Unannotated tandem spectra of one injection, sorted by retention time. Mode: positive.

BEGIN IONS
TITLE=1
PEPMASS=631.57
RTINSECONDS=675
226.96 100
631.57 81
362.93 39
631.44 39
430.92 33
629.44 32
579.28 31
237.01 29
369.04 26
596.40 25
567.79 24
301.22 23
498.88 23
598.40 23
280.63 22
98.55 22
631.32 22
395.90 21
END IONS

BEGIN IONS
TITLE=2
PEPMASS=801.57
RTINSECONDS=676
801.58 100
708.73 31
388.61 30
521.25 28
227.21 24
485.83 24
700.97 24
722.22 22
577.22 22
601.40 22
534.75 21
716.69 21
769.03 21
174.12 21
505.83 21
669.21 21
752.11 21
665.86 20
END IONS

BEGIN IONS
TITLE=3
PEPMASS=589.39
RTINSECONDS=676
589.42 100
589.39 85
389.91 47
585.89 46
523.47 35
394.06 34
401.76 33
362.85 32
389.40 32
179.06 31
226.95 31
282.34 31
406.23 30
158.96 29
587.57 29
320.86 28
392.90 28
181.96 27
END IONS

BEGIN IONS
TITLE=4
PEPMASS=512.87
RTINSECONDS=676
311.93 100
510.33 82
403.25 55
510.84 54
364.82 53
226.95 50
450.83 50
498.47 50
384.28 48
511.33 47
175.04 45
421.27 45
510.66 45
203.60 43
240.92 43
262.89 42
365.84 42
413.28 41
END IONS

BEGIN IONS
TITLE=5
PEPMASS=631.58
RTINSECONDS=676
158.97 100
226.96 74
430.92 61
631.59 56
631.44 48
598.40 46
557.68 43
558.79 39
628.93 38
96.07 36
565.79 36
362.93 34
322.87 34
615.96 34
270.97 32
566.95 30
362.85 30
460.81 30
END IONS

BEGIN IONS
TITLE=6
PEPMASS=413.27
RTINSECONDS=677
413.28 100
400.21 66
107.98 65
140.96 52
322.88 48
372.16 47
323.88 46
413.32 44
413.43 43
399.17 38
240.93 37
301.14 37
411.31 37
343.21 36
222.91 35
300.89 34
121.96 33
265.97 32
END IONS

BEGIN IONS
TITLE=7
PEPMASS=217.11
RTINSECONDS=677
217.10 100
160.12 17
200.93 15
147.00 13
139.93 11
198.13 11
217.18 8
211.63 5
217.14 5
95.23 2
END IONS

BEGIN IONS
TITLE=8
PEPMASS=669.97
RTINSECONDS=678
242.93 100
576.83 93
669.97 87
494.08 74
465.21 63
667.54 61
312.29 59
279.16 57
591.32 57
385.24 56
666.36 56
667.40 54
283.26 53
495.85 51
522.78 51
627.67 51
404.11 48
394.18 47
END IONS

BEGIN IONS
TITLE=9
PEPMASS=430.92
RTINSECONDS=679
226.95 100
158.97 22
429.32 22
300.88 16
431.30 13
387.17 12
227.96 11
429.19 11
289.21 10
158.99 10
386.88 10
427.31 9
228.95 9
385.86 9
173.76 9
294.95 9
371.19 9
324.87 8
END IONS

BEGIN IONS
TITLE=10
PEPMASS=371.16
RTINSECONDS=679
371.16 100
368.43 74
371.28 43
129.99 40
301.14 37
240.91 31
368.24 30
305.98 29
369.30 29
238.91 28
369.26 28
191.32 25
365.68 25
135.62 24
267.00 22
301.21 22
205.00 19
259.14 19
END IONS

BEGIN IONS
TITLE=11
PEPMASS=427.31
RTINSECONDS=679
226.95 100
427.30 44
425.30 20
158.97 19
223.93 18
300.89 18
358.15 17
357.15 16
360.85 15
294.94 14
425.36 14
357.27 14
288.92 13
425.21 11
361.21 11
411.83 11
380.13 10
311.30 9
END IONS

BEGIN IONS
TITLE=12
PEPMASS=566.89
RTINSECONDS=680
226.95 100
158.96 78
362.92 51
265.96 26
533.36 18
532.37 18
460.87 17
470.34 17
460.84 16
491.40 16
430.92 16
322.88 16
347.85 15
482.84 15
497.12 15
295.09 15
522.28 15
480.20 14
END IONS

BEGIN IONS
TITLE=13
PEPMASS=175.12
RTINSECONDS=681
160.10 100
173.08 87
144.09 47
175.12 46
121.09 46
146.09 45
175.08 39
120.52 37
175.25 28
157.08 24
175.48 21
115.05 17
144.16 15
END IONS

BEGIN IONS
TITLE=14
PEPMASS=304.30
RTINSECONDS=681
304.30 100
130.00 12
211.30 12
287.13 12
304.08 11
192.02 10
275.04 9
200.66 9
137.48 8
212.24 8
213.24 8
281.04 8
304.13 8
124.31 7
259.13 7
163.19 7
239.16 7
243.92 7
END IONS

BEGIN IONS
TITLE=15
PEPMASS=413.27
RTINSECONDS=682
413.27 100
371.16 66
413.32 35
222.89 30
226.95 29
322.87 27
369.88 27
413.13 27
338.87 24
300.87 24
393.31 24
350.35 23
139.92 23
413.09 23
301.13 22
411.47 22
240.95 21
242.93 19
END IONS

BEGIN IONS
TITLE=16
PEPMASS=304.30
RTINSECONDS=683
304.30 100
236.99 18
193.09 14
155.52 11
212.24 11
302.09 11
218.92 9
183.91 9
186.98 8
158.98 8
266.01 8
151.97 7
275.04 7
304.50 5
233.97 5
129.99 4
237.61 3
237.38 2
END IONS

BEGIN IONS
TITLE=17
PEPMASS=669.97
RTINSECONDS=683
667.55 100
669.97 96
667.60 84
669.57 76
670.03 65
362.93 57
385.26 56
667.42 55
369.57 53
667.93 53
498.90 52
197.98 51
666.27 51
606.83 47
447.34 45
534.91 45
613.82 44
667.50 44
END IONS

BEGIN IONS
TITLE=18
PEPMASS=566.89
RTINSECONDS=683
362.92 100
294.94 73
226.95 58
158.96 48
241.00 36
431.93 27
498.91 26
532.37 26
279.16 23
129.98 23
178.86 23
399.17 23
158.98 21
275.26 21
226.08 20
265.96 20
322.86 20
362.98 20
END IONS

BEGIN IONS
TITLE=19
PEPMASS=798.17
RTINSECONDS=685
798.17 100
687.59 42
430.91 39
467.31 38
550.79 38
693.75 37
588.20 36
223.65 35
730.80 35
794.71 34
496.32 33
727.00 33
504.67 32
711.75 31
768.20 31
424.88 30
600.34 30
694.24 30
END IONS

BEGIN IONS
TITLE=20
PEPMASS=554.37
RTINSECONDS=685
554.36 100
551.36 99
420.87 55
380.82 43
351.95 40
551.62 37
282.95 36
534.46 35
352.79 34
371.17 33
390.84 33
552.40 33
552.62 33
407.79 32
489.30 32
216.92 30
495.33 30
138.84 30
END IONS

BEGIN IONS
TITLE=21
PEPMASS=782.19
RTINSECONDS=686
782.19 100
779.52 31
780.51 30
398.87 26
302.21 22
216.11 21
443.76 20
584.42 20
668.29 20
759.88 19
311.54 18
694.77 18
713.80 18
301.68 17
311.22 17
728.51 16
737.48 16
348.90 16
END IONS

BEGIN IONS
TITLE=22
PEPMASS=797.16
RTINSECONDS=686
723.76 100
724.20 96
715.72 95
607.80 91
680.85 86
709.01 86
718.26 86
746.76 86
356.90 84
382.30 84
420.89 82
558.84 82
351.87 80
570.74 80
577.94 80
291.24 79
463.30 79
576.80 79
END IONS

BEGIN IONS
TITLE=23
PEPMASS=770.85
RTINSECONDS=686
226.95 100
634.92 39
311.24 38
413.94 34
570.10 32
442.30 31
634.87 31
338.87 30
492.81 29
766.48 29
718.75 29
500.74 28
451.87 28
592.73 27
721.71 27
768.86 27
459.39 26
599.26 26
END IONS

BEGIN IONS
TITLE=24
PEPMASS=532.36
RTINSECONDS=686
532.36 100
226.95 57
226.97 40
529.37 36
366.16 27
218.91 23
420.83 22
439.36 22
472.80 22
429.37 22
447.80 21
509.64 21
200.93 20
222.91 20
368.09 20
523.27 20
392.93 20
530.38 19
END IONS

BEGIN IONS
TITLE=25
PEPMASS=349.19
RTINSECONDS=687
349.19 100
250.16 42
349.27 39
129.98 38
238.13 37
307.26 33
345.83 33
347.17 32
252.94 31
145.96 29
290.25 27
349.30 24
305.20 18
239.87 12
END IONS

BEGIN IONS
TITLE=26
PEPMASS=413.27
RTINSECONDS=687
413.28 100
301.14 41
372.18 41
230.33 39
298.86 36
322.86 36
107.10 35
413.18 34
213.01 33
297.28 33
224.87 31
230.93 30
371.17 30
241.92 30
411.31 30
343.15 29
324.16 27
413.09 27
END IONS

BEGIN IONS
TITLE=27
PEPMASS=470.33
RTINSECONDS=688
265.97 100
158.97 74
268.96 67
314.85 65
340.18 65
107.97 64
146.00 61
467.80 61
337.03 60
304.88 58
397.26 57
470.24 53
214.93 51
181.95 50
408.89 50
467.37 49
468.81 49
116.06 44
END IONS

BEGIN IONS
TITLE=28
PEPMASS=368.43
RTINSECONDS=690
368.43 100
132.61 22
184.89 19
366.79 18
290.27 17
301.07 17
222.91 16
203.68 15
301.15 15
324.33 15
329.24 13
366.31 12
131.00 12
178.91 11
325.14 11
175.03 10
301.20 10
139.88 9
END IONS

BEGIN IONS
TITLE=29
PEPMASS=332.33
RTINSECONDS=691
129.99 100
240.27 100
149.06 57
330.31 48
123.05 47
228.96 47
289.17 44
332.35 43
284.97 42
289.64 42
265.96 39
130.99 36
317.08 32
228.08 28
END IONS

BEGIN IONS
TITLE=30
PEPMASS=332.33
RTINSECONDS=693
332.34 100
265.96 51
129.99 46
158.99 37
95.90 28
240.12 24
293.21 24
332.14 23
149.03 22
330.49 22
332.23 22
240.26 21
187.31 16
332.38 16
332.40 15
197.97 5
119.29 4
END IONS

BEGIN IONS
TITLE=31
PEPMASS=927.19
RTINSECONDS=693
925.60 100
377.50 75
852.27 60
644.49 54
927.19 50
815.42 49
583.88 48
474.74 47
595.83 47
787.14 46
918.18 46
544.77 45
618.77 45
620.72 45
886.44 45
217.19 43
674.90 43
693.91 43
END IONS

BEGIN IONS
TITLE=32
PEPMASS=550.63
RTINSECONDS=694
550.62 100
313.18 95
281.94 43
448.63 43
226.96 40
445.94 39
548.32 39
280.88 37
512.42 37
315.18 36
449.10 36
548.36 36
350.65 36
357.98 35
382.84 35
140.96 33
379.93 33
401.93 33
END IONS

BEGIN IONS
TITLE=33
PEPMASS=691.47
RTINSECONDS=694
691.45 100
689.45 80
689.51 77
275.18 71
420.89 56
486.87 55
309.91 54
687.44 54
625.31 53
625.84 52
135.01 49
362.94 49
502.39 49
262.97 47
430.91 47
580.73 47
375.18 46
557.39 46
END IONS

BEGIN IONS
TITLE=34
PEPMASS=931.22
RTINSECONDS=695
929.18 100
928.16 89
270.55 70
931.20 61
929.22 60
155.10 57
334.54 55
614.75 54
837.73 53
243.94 52
824.67 52
845.73 52
834.73 51
311.07 50
634.79 50
864.20 50
218.92 49
927.55 49
END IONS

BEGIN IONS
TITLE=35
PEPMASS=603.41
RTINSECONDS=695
603.41 100
226.95 41
243.18 34
401.94 34
420.83 28
476.33 28
525.82 28
550.77 28
601.54 28
177.13 27
289.29 27
471.93 27
326.30 26
430.93 26
460.92 26
558.40 26
601.47 26
284.84 25
END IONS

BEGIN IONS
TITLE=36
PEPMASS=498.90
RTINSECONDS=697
226.95 100
158.97 17
128.25 14
497.32 13
496.82 12
362.92 12
364.95 11
496.32 11
228.95 10
265.98 10
390.85 10
129.99 10
295.99 10
300.90 10
362.96 10
420.82 10
461.32 10
364.86 10
END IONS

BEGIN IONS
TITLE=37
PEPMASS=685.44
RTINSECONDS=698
685.45 100
243.94 94
242.65 88
383.23 78
620.81 78
465.23 77
421.26 68
685.35 68
439.84 67
612.91 67
623.41 65
244.89 62
414.31 62
514.14 62
619.52 62
291.83 61
609.80 61
453.20 59
END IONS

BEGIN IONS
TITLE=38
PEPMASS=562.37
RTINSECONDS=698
562.37 100
430.91 85
559.39 76
226.96 73
560.52 65
560.38 62
559.44 56
362.93 54
376.90 49
173.95 46
147.08 45
359.21 45
240.92 44
444.89 43
158.98 42
325.06 41
224.95 40
468.87 39
END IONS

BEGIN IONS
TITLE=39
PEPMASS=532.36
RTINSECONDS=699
532.36 100
529.40 97
529.37 96
240.92 77
362.93 67
271.91 49
300.89 48
445.95 48
530.81 46
357.16 45
361.23 45
451.78 43
529.44 43
158.96 40
401.23 40
425.14 40
257.93 37
530.39 37
END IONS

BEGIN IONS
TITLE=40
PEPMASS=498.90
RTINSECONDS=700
226.95 100
158.96 26
496.83 22
243.94 18
457.15 18
495.36 18
272.38 17
390.85 17
496.33 17
362.93 16
310.80 15
430.90 15
436.85 15
162.04 15
227.95 15
295.94 15
300.88 15
129.99 14
END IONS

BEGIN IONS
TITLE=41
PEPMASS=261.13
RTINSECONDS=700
261.13 100
213.90 33
196.91 31
233.09 26
257.13 22
255.34 21
259.12 19
240.43 18
183.00 13
END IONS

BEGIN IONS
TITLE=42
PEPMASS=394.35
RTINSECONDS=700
394.35 100
329.24 18
221.08 16
323.26 15
240.91 15
226.94 14
394.22 14
346.91 11
134.10 10
158.96 10
355.06 10
394.25 10
322.27 9
392.33 7
END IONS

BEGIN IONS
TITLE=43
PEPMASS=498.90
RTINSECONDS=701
226.95 100
158.97 55
362.93 45
497.33 20
190.11 18
228.97 18
430.91 18
467.19 18
497.23 18
300.89 16
178.21 16
301.19 15
321.53 15
322.87 15
495.84 15
385.17 13
265.96 13
371.17 13
END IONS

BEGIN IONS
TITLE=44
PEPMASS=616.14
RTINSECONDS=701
616.14 100
387.92 84
356.07 47
613.37 47
511.41 46
554.73 46
560.80 46
575.10 45
467.82 43
330.88 42
613.18 42
116.25 42
371.18 42
584.39 42
175.95 41
355.08 41
537.28 41
614.40 41
END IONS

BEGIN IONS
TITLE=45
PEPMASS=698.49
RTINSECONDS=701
226.95 100
430.92 61
698.48 56
695.48 40
186.12 37
439.21 35
124.95 31
652.44 30
696.15 28
696.50 28
698.58 28
660.38 27
336.20 26
343.13 26
312.30 25
538.85 25
661.32 25
470.30 25
END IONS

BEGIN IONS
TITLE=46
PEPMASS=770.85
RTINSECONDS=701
437.84 100
226.95 97
430.90 66
388.84 65
709.04 59
362.92 58
499.90 57
498.90 51
498.97 48
634.88 48
593.79 46
722.48 46
410.84 44
707.24 43
133.09 42
642.84 41
322.88 40
599.78 40
END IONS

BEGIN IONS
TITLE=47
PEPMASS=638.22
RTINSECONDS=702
158.96 100
638.21 94
226.95 72
635.12 70
322.86 50
471.99 42
635.94 41
630.72 39
241.92 37
636.11 37
594.82 36
400.82 34
455.89 34
635.45 34
265.96 33
528.83 33
566.82 33
437.20 33
END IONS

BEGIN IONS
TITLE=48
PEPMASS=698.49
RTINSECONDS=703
698.47 100
226.95 96
430.92 43
362.92 33
696.66 32
628.13 31
609.75 27
499.37 24
279.11 23
299.99 23
606.76 23
679.58 23
416.09 22
401.86 22
422.89 22
696.00 22
623.32 21
670.50 21
END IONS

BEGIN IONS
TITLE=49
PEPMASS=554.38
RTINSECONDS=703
226.95 100
551.36 66
216.92 49
551.63 49
554.37 49
522.34 41
251.33 40
265.96 36
552.33 32
218.93 31
554.46 29
313.90 28
314.19 27
353.05 27
418.92 27
197.98 26
362.93 26
552.38 25
END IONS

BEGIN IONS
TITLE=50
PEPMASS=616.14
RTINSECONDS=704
616.14 100
614.18 52
613.18 40
150.07 38
573.86 34
151.04 34
300.07 34
199.17 33
358.05 33
239.08 31
382.83 31
579.13 31
299.07 30
367.80 30
301.09 29
221.08 27
282.05 27
371.18 27
END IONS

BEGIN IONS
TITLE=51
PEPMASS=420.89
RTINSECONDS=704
216.92 100
421.24 92
240.92 87
419.28 82
330.89 65
265.96 63
216.81 59
381.24 59
287.97 46
179.93 43
342.84 43
129.45 42
312.14 42
418.26 41
135.01 40
222.90 40
378.86 40
348.90 39
END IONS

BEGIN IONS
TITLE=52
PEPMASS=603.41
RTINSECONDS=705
603.41 100
537.39 63
226.95 58
601.46 47
158.97 42
265.97 42
519.41 38
430.91 35
469.95 33
599.90 33
535.35 32
469.02 31
503.84 31
385.12 31
195.00 30
557.38 30
333.95 28
436.20 27
END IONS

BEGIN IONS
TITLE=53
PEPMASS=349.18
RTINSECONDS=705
349.18 100
249.14 45
211.37 38
150.26 36
349.23 36
347.13 35
301.89 31
174.13 29
244.30 25
250.94 25
207.10 22
347.24 22
214.99 21
END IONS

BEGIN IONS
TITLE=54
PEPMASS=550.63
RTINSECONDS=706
550.63 100
298.34 79
550.71 69
213.11 58
195.07 57
548.84 57
506.44 52
456.85 50
420.72 48
240.92 46
129.99 44
547.35 44
547.83 44
323.87 43
268.87 42
413.30 42
418.04 42
418.81 41
END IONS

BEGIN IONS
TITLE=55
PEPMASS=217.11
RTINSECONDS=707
217.11 100
200.93 19
215.15 17
127.77 16
147.11 15
161.10 15
173.10 11
186.13 11
132.99 11
217.18 11
101.85 10
119.83 9
203.95 9
188.64 9
191.13 8
105.32 5
217.41 5
204.94 2
END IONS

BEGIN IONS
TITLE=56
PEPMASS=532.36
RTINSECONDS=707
226.95 100
532.35 84
532.40 73
135.01 51
158.96 41
418.82 41
529.37 41
529.46 41
447.86 40
466.83 40
498.29 38
329.82 38
367.21 35
441.86 35
453.78 35
529.43 35
195.10 34
318.79 34
END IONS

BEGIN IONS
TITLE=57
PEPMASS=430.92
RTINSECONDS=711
226.95 100
158.97 24
431.18 12
281.10 9
428.31 9
429.32 8
240.91 8
145.96 8
96.23 8
363.86 7
227.95 7
298.99 7
356.16 7
362.92 7
389.21 6
294.93 6
312.30 6
184.89 6
END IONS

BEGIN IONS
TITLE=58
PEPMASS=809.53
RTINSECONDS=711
809.52 100
520.47 66
750.21 56
720.33 55
732.27 54
561.89 52
710.88 48
564.39 46
638.41 45
727.83 44
768.31 44
718.73 43
447.93 42
597.75 42
630.79 42
807.54 42
739.68 41
526.34 39
END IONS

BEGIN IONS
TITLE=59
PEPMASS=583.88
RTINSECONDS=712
521.16 100
107.97 98
447.90 97
331.92 95
237.23 84
362.93 82
379.93 81
489.82 81
549.35 79
311.12 74
446.90 74
583.85 74
158.97 73
312.89 69
382.86 66
466.86 66
175.97 65
446.87 65
END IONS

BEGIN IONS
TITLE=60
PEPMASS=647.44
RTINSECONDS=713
647.43 100
645.49 84
226.96 53
412.85 37
505.85 31
158.98 30
604.80 29
644.43 29
537.85 29
586.57 29
378.89 28
446.89 27
534.85 27
121.76 27
486.90 27
246.48 26
536.69 26
240.92 25
END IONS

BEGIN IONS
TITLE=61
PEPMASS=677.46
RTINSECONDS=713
677.46 100
675.46 29
574.83 25
165.17 25
627.97 24
570.44 22
341.88 20
588.77 20
619.78 19
644.39 19
476.78 19
475.90 19
613.33 19
387.20 18
612.80 18
591.39 18
202.10 17
429.87 17
END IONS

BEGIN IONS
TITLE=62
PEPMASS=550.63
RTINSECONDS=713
550.63 100
443.43 23
347.67 22
279.98 21
158.97 18
400.93 18
547.84 18
548.36 18
415.14 17
474.12 17
550.40 17
148.12 17
243.94 17
351.68 17
381.14 17
479.25 17
506.38 17
136.35 16
END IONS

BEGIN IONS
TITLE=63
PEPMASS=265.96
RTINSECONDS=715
264.16 100
129.99 87
197.98 42
208.11 41
177.11 37
221.98 37
266.02 33
236.13 31
266.17 31
266.15 30
170.97 29
251.14 28
136.09 28
167.99 27
254.86 26
112.07 25
176.87 24
266.22 24
END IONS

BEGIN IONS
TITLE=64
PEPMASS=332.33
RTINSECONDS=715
332.33 100
197.98 40
129.99 23
240.27 22
198.98 21
265.97 21
271.09 20
332.18 19
226.96 17
106.19 16
241.28 16
330.13 16
210.01 15
313.58 13
332.54 8
147.24 3
END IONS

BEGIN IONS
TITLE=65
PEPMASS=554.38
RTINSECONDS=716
554.38 100
226.95 64
158.97 62
552.35 53
551.63 49
269.94 47
284.81 44
230.98 43
421.92 43
376.91 42
472.36 42
158.15 42
283.97 42
552.54 41
551.46 40
311.76 38
351.12 38
390.34 37
END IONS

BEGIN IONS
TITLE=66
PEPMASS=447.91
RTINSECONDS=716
226.95 100
242.95 49
445.32 44
262.95 37
445.20 35
106.55 35
380.15 34
381.29 33
125.98 33
244.92 32
222.91 31
158.96 31
379.13 31
376.89 30
448.30 30
242.93 29
116.39 29
405.37 29
END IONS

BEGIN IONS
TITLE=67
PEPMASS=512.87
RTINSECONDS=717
226.95 100
510.85 86
280.88 64
197.97 63
468.85 61
242.02 59
242.95 58
375.66 58
477.77 54
270.98 53
382.63 50
511.31 49
304.15 48
311.94 48
109.06 47
448.84 47
243.93 46
379.19 45
END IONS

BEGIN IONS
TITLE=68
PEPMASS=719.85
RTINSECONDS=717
719.49 100
226.95 63
447.90 59
175.57 52
430.92 49
489.32 49
617.76 48
718.13 48
446.90 46
534.86 43
245.07 42
626.79 42
332.88 41
184.88 40
243.94 40
273.19 40
582.77 40
719.53 40
END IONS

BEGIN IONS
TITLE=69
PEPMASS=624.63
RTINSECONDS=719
624.52 100
624.63 99
158.96 89
352.90 85
144.99 76
341.37 62
309.11 61
401.95 61
516.80 60
483.84 58
311.30 56
621.39 56
226.95 55
618.22 54
231.09 52
252.87 52
586.27 51
621.89 51
END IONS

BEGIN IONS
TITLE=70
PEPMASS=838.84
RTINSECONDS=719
226.95 100
770.85 56
185.11 52
528.57 51
748.97 49
430.92 47
662.69 46
702.86 46
770.24 44
129.99 43
665.24 43
608.89 42
656.72 42
797.82 42
362.93 41
265.96 40
329.23 40
702.91 40
END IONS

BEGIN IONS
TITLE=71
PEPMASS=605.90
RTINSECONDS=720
603.41 100
158.96 88
129.98 72
469.92 65
248.16 49
333.95 48
494.83 46
325.25 42
265.95 42
132.99 41
419.20 41
430.92 40
454.82 40
605.69 40
428.28 39
537.91 39
401.94 38
406.72 38
END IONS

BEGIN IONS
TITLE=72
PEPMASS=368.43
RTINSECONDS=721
368.43 100
279.75 15
301.22 13
313.48 11
327.25 11
343.70 9
349.07 8
184.89 8
152.72 7
368.55 4
306.17 3
268.22 1
END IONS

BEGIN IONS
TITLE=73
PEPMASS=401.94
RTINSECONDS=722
226.95 100
129.99 49
158.96 38
343.26 34
197.97 32
162.07 31
402.23 29
283.25 28
298.89 28
265.96 26
152.03 25
400.31 24
128.10 22
357.02 22
396.68 19
401.96 7
181.56 4
END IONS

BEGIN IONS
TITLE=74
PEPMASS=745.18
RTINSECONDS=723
226.95 100
129.99 59
374.26 55
448.58 54
345.22 47
133.08 44
158.97 44
619.55 43
663.78 43
669.80 43
709.39 43
743.52 42
265.98 41
605.90 40
606.89 40
647.32 40
710.75 40
469.92 39
END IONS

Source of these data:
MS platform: maXis
This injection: method: maXis; run type: medium control
Data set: M annularis microbial community isolates
Tags: proteomics
Repository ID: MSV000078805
